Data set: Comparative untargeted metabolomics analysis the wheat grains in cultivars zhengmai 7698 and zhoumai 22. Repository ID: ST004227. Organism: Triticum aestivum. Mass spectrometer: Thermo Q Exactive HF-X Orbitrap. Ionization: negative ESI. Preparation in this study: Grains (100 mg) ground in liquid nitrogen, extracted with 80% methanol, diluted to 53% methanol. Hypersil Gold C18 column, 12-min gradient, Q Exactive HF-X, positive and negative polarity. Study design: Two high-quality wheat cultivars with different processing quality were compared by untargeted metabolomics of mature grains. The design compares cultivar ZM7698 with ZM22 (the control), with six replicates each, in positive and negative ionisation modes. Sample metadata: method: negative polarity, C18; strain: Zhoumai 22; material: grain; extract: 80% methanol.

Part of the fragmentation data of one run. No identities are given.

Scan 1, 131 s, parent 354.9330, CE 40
{74.946, 22}|{96.959, 28}|{163.020, 24}|{215.140, 32}|{215.172, 100}|{215.215, 34}|{250.925, 98}|{301.010, 26}|{354.937, 81}.

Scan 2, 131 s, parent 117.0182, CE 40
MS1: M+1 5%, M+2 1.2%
{62.354, 100}|{84.330, 59}.

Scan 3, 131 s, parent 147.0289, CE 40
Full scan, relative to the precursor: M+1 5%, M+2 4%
{62.358, 100}|{71.143, 65}|{73.556, 60}|{76.135, 54}|{135.755, 81}.

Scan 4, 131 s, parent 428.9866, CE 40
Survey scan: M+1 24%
{80.880, 7}|{94.874, 8}|{109.103, 6}|{111.009, 16}|{191.020, 7}|{193.026, 9}|{197.005, 7}|{198.983, 9}|{213.000, 7}|{214.207, 100}|{232.991, 20}|{300.987, 31}|{324.981, 9}|{338.996, 15}|{410.982, 20}.

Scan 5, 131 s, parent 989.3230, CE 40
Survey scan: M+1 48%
{214.821, 100}|{300.994, 31}|{310.067, 7}|{321.881, 8}|{520.885, 8}|{558.424, 8}|{688.360, 9}|{776.553, 8}.

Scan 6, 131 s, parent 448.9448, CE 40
{62.060, 9}|{87.008, 38}|{111.009, 34}|{127.001, 9}|{148.984, 19}|{166.947, 15}|{190.995, 11}|{191.021, 14}|{214.114, 13}|{214.151, 40}|{214.194, 12}|{214.226, 7}|{218.991, 18}|{230.989, 22}|{234.987, 17}|{237.002, 11}|{240.970, 76}|{252.948, 13}|{274.982, 9}|{276.821, 8}|{282.984, 18}|{286.970, 9}|{314.968, 10}|{315.010, 15}|{331.706, 7}|{344.982, 100}|{365.089, 7}|{386.995, 17}|{407.214, 7}|{430.941, 12}.

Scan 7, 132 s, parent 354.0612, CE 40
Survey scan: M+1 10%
{80.965, 34}|{116.928, 11}|{128.035, 15}|{143.047, 34}|{179.047, 14}|{181.031, 10}|{225.021, 25}|{285.946, 17}|{300.976, 19}|{301.010, 13}|{354.061, 100}.

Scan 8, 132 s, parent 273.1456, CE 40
{51.975, 16}|{87.008, 63}|{121.064, 16}|{127.001, 28}|{142.967, 23}|{156.946, 17}|{156.961, 20}|{168.947, 40}|{186.959, 25}|{218.035, 32}|{218.060, 100}.

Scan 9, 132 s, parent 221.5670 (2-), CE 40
{50.900, 12}|{54.532, 11}|{59.013, 15}|{62.401, 10}|{66.803, 10}|{71.013, 21}|{72.993, 10}|{85.303, 13}|{92.995, 89}|{113.001, 58}|{154.992, 13}|{174.920, 22}|{178.567, 12}|{191.000, 19}|{192.930, 24}|{205.409, 12}|{206.024, 24}|{215.336, 30}|{215.361, 100}|{217.969, 12}|{300.986, 39}.

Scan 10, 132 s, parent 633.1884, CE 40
{59.034, 41}|{117.018, 38}|{191.901, 36}|{241.285, 44}|{300.989, 100}.

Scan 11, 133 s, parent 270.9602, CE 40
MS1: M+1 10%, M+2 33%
{87.008, 49}|{113.968, 9}|{127.002, 11}|{144.969, 9}|{163.000, 13}|{166.949, 52}|{184.960, 41}|{193.062, 13}|{208.964, 9}|{213.003, 17}|{214.200, 100}|{214.226, 16}|{227.102, 10}|{270.964, 30}.

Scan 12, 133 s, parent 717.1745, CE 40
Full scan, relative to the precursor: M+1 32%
{219.214, 40}|{219.234, 37}|{219.254, 28}|{270.925, 24}|{295.979, 22}|{300.983, 100}|{301.034, 34}|{316.328, 20}|{467.730, 22}|{706.518, 19}|{709.632, 22}.

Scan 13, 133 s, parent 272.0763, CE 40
{68.883, 19}|{71.066, 17}|{73.902, 20}|{92.035, 18}|{105.103, 24}|{128.036, 61}|{143.047, 55}|{204.087, 100}.

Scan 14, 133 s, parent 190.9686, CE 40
{57.033, 5}|{67.018, 2}|{85.028, 23}|{87.008, 37}|{111.008, 100}|{129.018, 7}|{173.008, 4}.

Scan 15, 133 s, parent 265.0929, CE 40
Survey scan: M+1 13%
{59.013, 32}|{71.013, 19}|{85.029, 14}|{89.024, 23}|{101.024, 14}|{103.040, 21}|{111.009, 8}|{113.024, 8}|{178.944, 17}|{265.093, 100}.

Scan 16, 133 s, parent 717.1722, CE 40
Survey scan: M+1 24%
{56.072, 15}|{67.012, 15}|{87.008, 20}|{217.208, 39}|{217.234, 100}|{240.849, 16}|{300.989, 36}|{486.116, 16}|{552.449, 16}.

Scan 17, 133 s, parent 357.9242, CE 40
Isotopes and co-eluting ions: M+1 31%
{51.965, 7}|{85.041, 9}|{101.064, 8}|{122.075, 9}|{128.036, 21}|{165.142, 9}|{183.994, 16}|{213.894, 37}|{213.920, 100}|{254.001, 13}|{284.732, 10}|{290.090, 10}|{301.004, 29}|{353.860, 9}.

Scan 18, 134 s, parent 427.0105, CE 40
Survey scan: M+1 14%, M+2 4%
{57.034, 2}|{85.028, 14}|{87.008, 33}|{111.008, 92}|{126.989, 2}|{129.020, 5}|{148.984, 3}|{166.946, 6}|{173.010, 5}|{190.990, 4}|{191.019, 100}|{206.980, 2}|{214.774, 16}|{218.991, 5}|{234.976, 2}|{237.002, 3}|{252.951, 4}|{301.009, 4}|{322.957, 11}|{323.004, 11}|{347.003, 3}|{408.951, 2}|{409.004, 5}|{427.012, 37}.

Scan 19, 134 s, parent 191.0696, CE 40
{57.033, 5}|{67.018, 2}|{85.028, 21}|{87.008, 36}|{111.008, 100}|{129.018, 7}|{173.008, 4}.

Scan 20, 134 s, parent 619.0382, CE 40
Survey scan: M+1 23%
{94.909, 80}|{300.977, 98}|{380.126, 95}|{533.441, 100}.

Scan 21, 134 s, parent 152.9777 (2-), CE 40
{51.731, 5}|{59.235, 4}|{62.524, 10}|{64.998, 19}|{67.025, 4}|{67.681, 4}|{67.894, 6}|{68.998, 16}|{78.959, 13}|{81.034, 13}|{82.030, 6}|{83.013, 7}|{89.004, 21}|{103.000, 8}|{104.996, 19}|{107.421, 5}|{108.988, 100}|{109.030, 35}|{109.041, 11}|{110.000, 38}|{123.009, 6}|{125.024, 28}|{126.292, 5}|{127.002, 6}|{132.980, 9}|{132.992, 35}|{137.995, 45}|{138.033, 7}|{151.005, 14}|{152.980, 27}|{201.314, 5}|{300.977, 29}|{301.018, 9}.

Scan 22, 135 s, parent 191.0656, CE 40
{57.033, 4}|{67.018, 2}|{85.028, 22}|{87.008, 38}|{111.008, 100}|{129.018, 7}|{173.008, 3}.

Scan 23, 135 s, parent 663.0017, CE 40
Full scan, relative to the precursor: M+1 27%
{77.050, 9}|{88.098, 10}|{215.091, 100}|{215.117, 23}|{300.992, 33}|{398.436, 10}.

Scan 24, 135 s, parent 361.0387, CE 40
{87.008, 15}|{99.973, 10}|{111.009, 12}|{113.081, 9}|{191.021, 18}|{215.921, 100}|{300.977, 16}.

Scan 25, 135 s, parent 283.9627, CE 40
{93.998, 54}|{103.920, 87}|{256.034, 72}|{283.965, 100}.

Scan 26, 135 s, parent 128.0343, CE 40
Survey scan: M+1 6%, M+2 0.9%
{50.991, 86}|{57.073, 76}|{58.881, 78}|{59.826, 82}|{62.388, 100}|{99.355, 84}|{104.371, 92}|{128.035, 95}.

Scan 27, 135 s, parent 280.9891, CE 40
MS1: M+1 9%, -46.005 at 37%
{59.013, 3}|{86.969, 16}|{87.008, 100}|{96.960, 3}|{97.027, 3}|{99.006, 3}|{108.983, 2}|{108.990, 4}|{124.954, 2}|{126.989, 18}|{127.002, 40}|{148.982, 14}|{151.000, 18}|{152.982, 4}|{154.996, 3}|{169.012, 11}|{170.992, 5}|{176.904, 13}|{176.978, 50}|{190.994, 12}|{192.976, 6}|{194.973, 3}|{194.991, 22}|{209.008, 3}|{213.002, 50}|{218.991, 6}|{220.971, 8}|{234.984, 17}|{245.083, 2}|{280.990, 37}.

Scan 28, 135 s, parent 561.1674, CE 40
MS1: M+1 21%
{54.971, 9}|{75.008, 16}|{85.029, 15}|{99.008, 9}|{113.024, 15}|{131.034, 10}|{176.887, 9}|{300.990, 30}|{561.169, 100}.

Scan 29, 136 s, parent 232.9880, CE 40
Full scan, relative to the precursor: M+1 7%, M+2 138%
{67.019, 4}|{83.059, 3}|{86.919, 2}|{96.960, 2}|{145.008, 79}|{161.005, 7}|{164.927, 3}|{188.998, 58}|{214.916, 4}|{232.988, 100}.

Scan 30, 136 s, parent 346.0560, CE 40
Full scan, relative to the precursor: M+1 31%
{50.005, 9}|{59.952, 8}|{70.891, 8}|{78.958, 100}|{96.969, 30}|{99.908, 9}|{101.932, 10}|{118.155, 10}|{134.047, 16}|{211.002, 13}|{215.238, 12}|{300.988, 20}|{346.056, 58}.

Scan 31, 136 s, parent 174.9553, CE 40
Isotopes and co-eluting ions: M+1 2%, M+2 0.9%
{117.018, 3}|{118.965, 30}|{146.960, 100}|{160.976, 2}|{174.956, 15}.

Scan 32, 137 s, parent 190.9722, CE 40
{57.033, 4}|{85.028, 22}|{87.008, 37}|{111.008, 100}|{129.018, 7}|{173.008, 3}.

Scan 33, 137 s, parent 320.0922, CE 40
{128.035, 42}|{160.844, 37}|{215.761, 41}|{219.221, 60}|{219.241, 100}|{219.262, 45}|{284.278, 35}|{300.975, 48}|{301.008, 49}|{304.130, 34}.

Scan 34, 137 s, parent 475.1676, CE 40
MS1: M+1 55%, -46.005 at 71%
{71.988, 14}|{78.986, 16}|{171.214, 14}|{210.991, 16}|{300.992, 100}|{318.127, 18}.

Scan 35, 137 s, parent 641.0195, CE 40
{165.095, 56}|{299.343, 54}|{300.970, 100}|{301.008, 93}|{339.370, 51}|{526.460, 53}|{616.881, 59}.

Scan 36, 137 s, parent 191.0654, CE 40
{57.033, 4}|{67.018, 2}|{85.028, 22}|{87.008, 38}|{111.008, 100}|{129.018, 7}|{173.008, 4}.

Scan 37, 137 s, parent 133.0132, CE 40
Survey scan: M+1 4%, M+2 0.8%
{90.751, 100}|{115.041, 85}.

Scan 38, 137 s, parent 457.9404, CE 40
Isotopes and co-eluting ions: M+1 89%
{70.057, 6}|{99.115, 6}|{110.088, 7}|{212.988, 18}|{214.137, 11}|{214.161, 100}|{279.965, 7}|{299.090, 7}|{301.010, 14}|{323.958, 15}|{413.319, 7}.

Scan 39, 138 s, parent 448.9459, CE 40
{81.962, 14}|{87.008, 46}|{111.009, 41}|{148.983, 19}|{159.130, 11}|{190.995, 16}|{191.020, 16}|{192.768, 10}|{209.006, 11}|{218.990, 16}|{223.915, 11}|{230.988, 23}|{234.985, 21}|{237.003, 13}|{240.971, 86}|{252.949, 14}|{282.983, 19}|{286.972, 14}|{300.974, 15}|{301.006, 18}|{315.014, 11}|{344.982, 100}|{448.942, 13}.

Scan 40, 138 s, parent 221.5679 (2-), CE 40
{54.577, 16}|{56.874, 19}|{57.304, 19}|{59.013, 42}|{62.468, 38}|{71.013, 30}|{83.938, 20}|{90.971, 19}|{91.205, 20}|{92.594, 18}|{92.995, 84}|{101.024, 31}|{113.002, 75}|{118.678, 21}|{161.047, 23}|{181.124, 22}|{192.931, 62}|{206.024, 34}|{227.679, 22}|{246.290, 24}|{300.980, 100}|{354.276, 20}|{364.094, 19}|{421.144, 22}.
